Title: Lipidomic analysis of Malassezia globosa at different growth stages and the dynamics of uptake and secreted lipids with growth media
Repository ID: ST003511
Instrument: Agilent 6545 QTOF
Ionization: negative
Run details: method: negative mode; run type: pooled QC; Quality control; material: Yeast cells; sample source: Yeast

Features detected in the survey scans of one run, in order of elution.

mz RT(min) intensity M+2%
428.319 6.40 1.6e3 -
429.269 6.42 2.8e3 -
253.218 6.42 2.2e3 -
223.029 6.42 1.8e3 -
728.547 6.42 1.1e3 -
265.149 6.43 1.9e3 -
354.303 6.43 1.6e3 -
409.280 6.43 2.3e3 -
423.295 6.43 1.7e3 -
132.923 6.43 1.4e3 -
313.218 6.43 1.1e3 -
421.228 6.44 1.4e3 -
395.263 6.44 1.2e3 -
293.179 6.44 2.1e3 -
201.023 6.44 1.3e3 -
381.232 6.44 1.0e3 -
149.004 6.44 1.0e3 -
239.060 6.45 2.5e3 -
106.041 6.45 1.2e3 -
241.217 6.46 1.3e3 -
489.279 6.46 1.1e3 -
299.027 6.47 1.6e3 -
129.021 6.48 1.3e3 -
822.592 6.49 1.2e3 -
186.007 6.49 1.1e3 -
354.303 6.52 2.8e3 -
249.021 6.52 1.5e3 -
232.013 6.52 1.4e3 -
247.024 6.52 1.2e3 -
246.027 6.52 1.1e3 -
233.009 6.52 1.9e3 -
187.003 6.52 1.7e3 -
982.990 6.53 2.2e3 -
231.011 6.53 1.1e3 -
702.534 6.53 1.1e3 -
174.007 6.54 1.5e3 -
234.027 6.56 1.1e3 -
201.023 6.56 1.7e3 -
147.008 6.56 1.6e3 -
175.003 6.57 2.5e3 -
156.015 6.58 1.1e3 -
175.021 6.58 1.3e3 -
116.026 6.59 1.3e3 -
130.000 6.59 2.3e3 -
543.281 6.60 2.0e3 -
513.325 6.60 1.0e3 -
132.923 6.61 1.9e3 -
499.276 6.61 1.7e3 -
739.538 6.61 3.3e3 15
514.288 6.61 2.5e3 -
293.179 6.61 2.3e3 -
489.281 6.61 1.9e3 -
375.278 6.61 1.8e3 -
542.283 6.61 1.6e3 -
502.282 6.61 1.5e3 -
827.534 6.61 1.4e3 -
754.551 6.61 1.2e3 -
488.287 6.61 1.0e3 -
403.269 6.62 3.1e3 -
475.273 6.62 3.0e3 -
514.275 6.62 2.8e3 -
423.296 6.62 2.7e3 -
409.280 6.62 2.6e3 -
783.547 6.62 2.4e3 -
485.330 6.62 2.2e3 -
486.293 6.62 2.2e3 -
811.542 6.62 2.1e3 27
755.551 6.62 1.9e3 52
809.543 6.62 1.6e3 -
810.545 6.62 1.5e3 -
449.284 6.62 1.5e3 -
531.297 6.62 1.3e3 -
503.282 6.62 1.2e3 40
437.312 6.62 1.2e3 -
218.928 6.62 1.2e3 -
459.278 6.62 1.2e3 46
530.300 6.62 1.2e3 -
441.290 6.62 1.1e3 -
727.537 6.62 1.1e3 -
782.549 6.62 1.9e3 -
738.543 6.62 1.7e3 -
159.029 6.62 1.7e3 -
421.229 6.62 1.6e3 -
486.287 6.62 1.6e3 -
687.539 6.62 1.0e3 -
500.274 6.63 3.1e3 -
427.289 6.63 1.7e3 -
326.188 6.63 1.4e3 -
265.149 6.63 1.3e3 -
486.274 6.63 1.1e3 -
253.217 6.63 1.0e3 -
458.280 6.63 1.0e3 -
115.921 6.63 1.8e3 -
484.333 6.63 1.7e3 -
340.205 6.63 1.7e3 -
139.007 6.63 1.6e3 -
109.041 6.64 1.9e3 -
395.264 6.64 1.7e3 -
663.505 6.64 1.7e3 -
255.234 6.64 1.7e3 -
